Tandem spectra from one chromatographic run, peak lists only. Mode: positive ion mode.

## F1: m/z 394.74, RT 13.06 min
#m/z	norm. int.
71.16	4
83.17	3
85.19	4
89.15	48
95.18	4
97.20	3
107.18	3
130.22	5
133.22	29
151.25	6
177.29	6
195.32	100
196.32	6
245.47	3
263.50	3
363.57	4
377.70	9
378.71	2
394.74	2

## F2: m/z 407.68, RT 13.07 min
#m/z	norm. int.
69.14	14
71.16	15
85.19	3
89.15	21
111.23	6
129.26	4
133.22	11
149.17	100
150.18	6
167.20	9
173.54	3
177.29	3
195.32	7
239.39	3
407.74	3

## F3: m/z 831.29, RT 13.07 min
#m/z	norm. int.
95.18	3
97.20	11
109.21	6
121.22	4
145.19	4
146.85	3
153.83	3
161.23	16
163.22	4
163.73	3
173.54	3
173.55	4
185.08	3
235.34	100
236.35	16
237.46	6
311.57	94
312.57	28
313.58	15
471.79	98
472.79	53
489.82	5
495.78	5
497.80	8
537.84	3
575.80	6
606.08	4
616.03	4
634.06	8
653.13	6
660.02	14
689.98	3
695.59	3
794.33	10
795.33	10
831.35	8

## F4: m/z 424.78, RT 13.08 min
#m/z	norm. int.
71.16	23
73.14	3
85.19	17
89.15	100
90.15	3
97.20	3
111.23	3
130.22	9
133.22	63
149.17	4
151.25	6
177.29	14
195.32	6
239.39	59
240.39	5
257.50	7
301.57	4
363.67	2
407.74	96
408.75	17
424.78	2

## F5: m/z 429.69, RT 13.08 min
#m/z	norm. int.
169.29	3
171.17	1
173.54	4
189.20	2
271.50	3
301.44	3
317.45	3
351.90	1
395.71	1
429.69	40
429.74	100

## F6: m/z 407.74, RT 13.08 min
#m/z	norm. int.
69.14	14
71.16	19
73.14	1
85.19	6
89.15	40
97.20	1
111.23	7
129.26	5
130.22	2
133.22	23
149.17	100
150.18	7
151.25	3
163.26	1
167.20	10
177.29	4
195.32	19
239.39	8
257.50	1
363.67	2
407.68	2
407.74	6

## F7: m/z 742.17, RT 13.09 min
#m/z	norm. int.
173.54	1
267.39	6
313.59	1
485.68	5
486.69	2
497.81	16
498.81	5
579.97	1
742.03	1
742.06	2
742.10	2
742.18	100

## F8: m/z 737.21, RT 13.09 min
#m/z	norm. int.
95.18	5
121.22	8
135.25	3
139.25	6
163.27	7
173.54	5
227.35	10
228.36	4
245.38	27
246.39	13
301.46	45
302.47	33
303.47	4
313.58	90
314.59	100
315.59	14
539.93	23
540.93	95
541.94	28

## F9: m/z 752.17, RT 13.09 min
#m/z	norm. int.
260.42	1
279.40	6
311.57	1
313.58	4
314.59	2
495.78	16
496.79	5
497.69	5
497.80	1
498.70	1
539.93	1
540.93	2
555.94	1
589.96	1
591.03	2
684.08	2
685.08	1
752.17	100
752.26	6

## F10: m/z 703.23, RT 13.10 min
#m/z	norm. int.
87.13	11
89.15	100
90.15	4
130.22	9
131.20	4
133.22	99
134.22	6
173.54	7
175.27	4
177.29	29
178.29	3
221.36	7
265.43	2
283.46	4
309.50	2
327.53	2
415.67	3
459.74	4
503.81	78
504.81	22
686.19	2
687.20	1
703.11	4
703.23	47

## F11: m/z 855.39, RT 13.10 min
#m/z	norm. int.
95.18	2
109.21	1
147.26	3
163.27	1
165.29	6
173.54	3
173.55	8
239.40	13
239.47	1
240.41	4
257.50	1
311.57	3
313.58	100
313.61	2
314.59	34
381.57	4
469.84	1
477.87	9
478.87	6
494.88	1
495.79	1
495.89	1
497.80	3
599.86	1
641.07	2
658.10	2
794.30	1
820.31	2
855.38	5

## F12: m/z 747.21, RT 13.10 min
#m/z	norm. int.
83.04	2
87.13	11
89.15	100
109.14	2
130.22	5
131.20	5
133.22	83
134.22	5
146.85	1
177.29	28
189.28	7
207.31	5
221.36	6
225.34	15
281.42	15
311.57	47
312.57	10
313.48	8
313.58	5
415.67	2
441.71	2
459.74	2
503.81	3
517.87	31
518.87	13
531.89	2
535.89	14
536.90	5
547.88	65
548.84	1
548.88	19
549.92	18
550.93	8
730.26	3
747.18	2
747.30	67

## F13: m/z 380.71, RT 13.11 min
#m/z	norm. int.
71.16	23
73.14	3
85.19	15
89.15	100
90.15	3
97.20	2
99.22	2
107.18	5
130.22	10
133.22	48
134.22	2
151.25	7
177.29	12
195.32	66
196.32	4
257.50	5
363.67	85
364.68	18

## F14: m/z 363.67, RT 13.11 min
#m/z	norm. int.
69.14	3
71.16	23
73.14	2
85.19	17
89.15	100
90.15	4
97.20	2
107.18	4
130.22	4
133.22	38
151.25	11
177.29	7
195.32	35
196.32	2
257.50	2
322.59	3
363.67	15

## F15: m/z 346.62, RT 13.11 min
#m/z	norm. int.
300.57	64
301.57	10
310.56	10
311.56	1
328.59	70
329.59	14
346.62	100
346.69	1

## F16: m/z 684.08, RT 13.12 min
#m/z	norm. int.
209.29	4
313.58	1
427.58	3
495.78	2
496.79	1
497.80	16
498.81	5
521.86	1
684.08	100
684.19	1
684.21	1

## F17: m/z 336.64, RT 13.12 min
#m/z	norm. int.
71.16	29
73.14	2
85.19	19
89.15	100
90.15	3
97.20	2
99.22	1
107.18	5
130.22	3
133.22	29
151.25	81
152.25	3
173.54	2
257.50	3
319.60	42
320.61	7

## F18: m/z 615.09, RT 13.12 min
#m/z	norm. int.
87.13	5
89.15	100
90.15	4
130.22	3
131.20	3
133.22	87
134.22	5
175.27	1
177.29	26
178.29	2
221.36	7
239.39	2
283.46	3
309.50	2
327.53	4
371.60	5
415.67	99
416.67	21
598.05	4
599.06	2
614.98	1
615.09	40

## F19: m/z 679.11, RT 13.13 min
#m/z	norm. int.
81.15	4
83.17	3
95.18	6
123.20	15
141.23	6
149.17	4
151.23	6
169.25	4
187.28	10
189.30	3
243.36	35
244.37	4
245.38	10
311.57	26
312.57	5
313.58	35
314.59	7
481.83	100
482.83	33
499.86	3

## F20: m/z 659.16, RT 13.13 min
#m/z	norm. int.
87.13	6
89.15	100
90.15	4
131.20	3
133.22	90
134.22	4
173.55	4
175.27	3
177.29	29
178.29	3
221.36	6
265.43	3
283.46	4
309.50	2
353.57	2
371.60	3
415.67	4
459.74	88
460.74	19
642.12	2
643.12	1
659.16	49

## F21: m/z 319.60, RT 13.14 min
#m/z	norm. int.
69.14	2
71.16	37
83.17	2
85.19	21
89.15	100
90.15	2
97.20	2
107.18	5
130.22	10
133.22	23
151.25	45
166.25	4
173.55	3
219.27	2
278.49	6
279.37	12
319.60	2

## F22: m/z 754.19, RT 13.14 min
#m/z	norm. int.
173.54	5
185.23	1
279.40	2
280.43	1
281.41	7
313.58	3
495.78	11
496.79	3
497.69	1
497.80	5
498.81	2
499.71	4
500.71	1
557.96	2
670.08	1
737.16	1
754.19	100

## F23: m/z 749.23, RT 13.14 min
#m/z	norm. int.
89.15	19
133.22	18
146.85	3
181.30	8
191.30	10
209.32	9
221.34	6
227.35	13
239.36	16
283.44	8
301.87	2
311.57	71
312.57	14
313.48	22
313.58	79
314.48	6
314.59	18
315.49	35
519.88	4
520.89	2
537.91	10
538.92	4
548.88	10
549.88	16
550.89	2
551.94	100
552.95	57
567.39	2
568.98	3
588.05	7
749.18	3
749.31	28

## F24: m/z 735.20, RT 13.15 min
#m/z	norm. int.
95.18	5
97.12	1
109.14	4
109.21	4
133.23	6
161.26	13
171.25	4
173.54	9
179.28	4
189.28	16
207.31	5
225.34	30
281.42	33
282.42	7
299.45	34
300.45	5
313.58	100
314.59	24
329.41	1
519.88	40
520.89	16
537.91	64
538.91	29
539.93	1
735.18	2

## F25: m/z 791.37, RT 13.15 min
#m/z	norm. int.
87.13	8
89.15	74
117.21	7
131.20	7
133.22	100
173.54	20
173.55	21
177.29	34
202.22	4
221.36	13
263.39	7
282.45	17
295.00	5
311.57	12
313.58	40
314.59	6
320.32	5
338.61	7
356.56	7
373.66	4
497.80	9
500.30	6
591.95	92
592.95	35
593.99	8
595.00	7
595.03	11
613.05	31
750.62	5
791.25	8
791.37	85

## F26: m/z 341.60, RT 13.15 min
#m/z	norm. int.
65.91	1
69.14	1
85.16	7
86.15	18
103.19	8
116.17	1
118.33	1
140.91	1
146.85	2
146.86	1
173.54	2
281.57	2
282.56	2
296.59	3
301.37	3
303.13	1
341.55	2
341.58	2
341.60	100
341.65	5
341.74	7

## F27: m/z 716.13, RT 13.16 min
#m/z	norm. int.
89.15	5
91.13	1
95.18	1
109.21	1
131.15	1
133.22	5
138.02	1
158.94	1
160.04	1
173.54	9
174.95	1
177.29	1
241.34	3
281.24	1
301.39	1
313.58	6
443.63	1
459.64	6
460.64	1
497.80	13
498.81	5
503.81	4
522.97	1
554.84	1
716.13	100
716.21	1

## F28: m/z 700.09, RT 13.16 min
#m/z	norm. int.
81.15	1
83.17	1
85.11	2
97.13	1
97.20	1
105.11	2
109.21	1
113.99	1
133.07	1
145.91	1
173.54	8
173.55	3
208.49	1
217.87	1
225.30	4
243.33	1
265.35	2
291.55	1
309.55	2
313.59	5
408.84	1
437.32	1
443.60	3
497.81	29
498.81	8
503.82	4
525.72	1
526.82	1
700.09	100

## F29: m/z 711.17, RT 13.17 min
#m/z	norm. int.
95.18	7
97.20	5
117.11	3
123.20	15
125.22	5
146.84	3
146.85	5
146.86	4
146.87	2
151.23	46
152.05	3
183.28	12
189.30	5
203.33	7
227.35	14
245.38	14
257.40	9
258.90	3
259.41	18
275.42	15
301.46	10
313.59	100
314.59	21
408.82	3
483.85	15
484.85	5
485.86	6
495.86	4
497.81	8
513.89	46
514.90	19
676.12	6
694.09	4
711.13	13
711.21	5

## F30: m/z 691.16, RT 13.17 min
#m/z	norm. int.
81.15	13
95.18	9
147.26	10
173.54	10
173.55	17
198.35	19
199.29	15
230.44	10
239.40	19
255.38	11
266.55	15
284.58	16
309.55	12
311.57	100
312.57	20
313.58	39
401.74	9
402.74	5
475.85	52
476.85	17
478.94	7
482.86	4
493.84	34
493.88	39
494.85	17
494.88	17
496.93	10
496.97	99
497.93	6
497.97	36
510.92	10
511.93	5
514.96	5
514.99	64
516.00	19
691.12	8

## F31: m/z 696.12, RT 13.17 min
#m/z	norm. int.
81.15	6
85.11	5
97.12	3
97.20	9
124.07	3
125.22	10
127.17	3
132.97	3
171.27	10
173.54	16
173.55	20
185.26	12
189.30	9
227.35	53
228.36	26
245.38	58
246.39	28
311.60	14
313.58	100
314.59	68
441.65	13
483.85	37
484.81	5
484.85	67
485.86	11
495.78	25
496.79	7
497.80	16
497.84	4
498.81	6
498.85	16
498.88	3
499.86	8
588.58	3
696.08	71
696.13	91

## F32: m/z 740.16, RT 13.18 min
#m/z	norm. int.
85.11	1
142.14	1
146.85	1
146.86	1
146.87	1
173.55	1
176.95	1
265.37	2
303.47	1
313.58	7
314.59	3
315.59	2
368.12	1
425.91	1
483.57	1
483.66	5
484.67	1
496.86	1
497.80	15
498.81	6
540.93	1
541.94	3
542.94	5
543.93	1
559.99	1
560.96	1
577.85	1
577.94	2
578.86	1
652.49	1
740.08	3
740.16	100

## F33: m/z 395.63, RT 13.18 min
#m/z	norm. int.
69.14	52
81.15	51
83.17	48
89.15	26
95.18	63
97.20	52
109.21	37
123.24	24
133.23	31
195.32	45
196.32	25
245.47	69
263.50	63
327.56	41
363.57	49
378.71	16
395.63	100

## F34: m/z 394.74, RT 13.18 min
#m/z	norm. int.
69.14	18
71.16	12
81.15	18
83.17	19
89.15	62
95.18	23
97.20	17
109.21	13
121.22	10
133.22	35
133.23	10
149.17	2
195.32	100
245.47	25
263.50	24
327.56	16
363.57	20
377.70	25
378.70	4

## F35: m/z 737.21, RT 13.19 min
#m/z	norm. int.
95.18	4
109.21	4
135.25	6
163.27	8
173.54	6
181.30	18
191.30	11
209.32	4
227.35	20
245.38	6
283.43	41
284.44	7
301.46	42
302.47	9
313.58	100
314.59	29
521.90	4
522.90	2
537.91	2
538.92	3
539.93	93
540.93	43

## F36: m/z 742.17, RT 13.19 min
#m/z	norm. int.
85.11	1
97.12	1
173.55	2
267.39	5
313.59	3
314.59	1
485.68	5
486.69	1
497.81	15
498.81	5
499.82	1
579.97	1
580.02	1
668.07	1
711.12	1
742.02	1
742.06	2
742.10	1
742.18	100

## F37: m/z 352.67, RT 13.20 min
#m/z	norm. int.
67.12	31
69.14	23
81.15	55
83.17	24
93.16	11
95.18	64
97.20	13
98.16	14
109.21	46
121.22	11
123.24	25
135.25	12
146.84	4
146.85	4
278.52	40
317.60	11
335.63	100
336.63	22
352.67	35

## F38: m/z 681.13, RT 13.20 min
#m/z	norm. int.
81.15	3
83.17	3
95.18	3
97.20	9
109.21	3
125.22	15
171.27	6
173.54	4
189.30	25
227.35	68
228.36	8
239.47	3
245.38	81
246.39	10
313.58	100
314.59	22
483.85	91
484.85	31

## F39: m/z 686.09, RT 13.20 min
#m/z	norm. int.
85.11	1
91.13	1
97.12	1
127.16	1
211.30	1
313.58	2
429.60	7
430.60	1
497.80	17
498.81	5
523.88	1
685.96	1
685.98	1
686.09	100
686.23	1

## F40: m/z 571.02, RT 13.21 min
#m/z	norm. int.
87.13	4
89.15	99
90.15	4
130.22	2
131.20	2
133.22	82
134.22	4
173.54	9
177.29	25
178.29	2
221.36	5
265.43	2
283.46	5
327.53	5
371.60	100
372.60	25
553.98	3
554.99	1
571.02	27

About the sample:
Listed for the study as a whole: Synechococcus, environmental samples
MS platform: Orbitrap ID-X
This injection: material: algal extract; method: Orbitrap ID-X, positive mode, MS2; extract: PPL solid-phase extraction
Study: DOM Interlab-LCMS 2021 - lab13
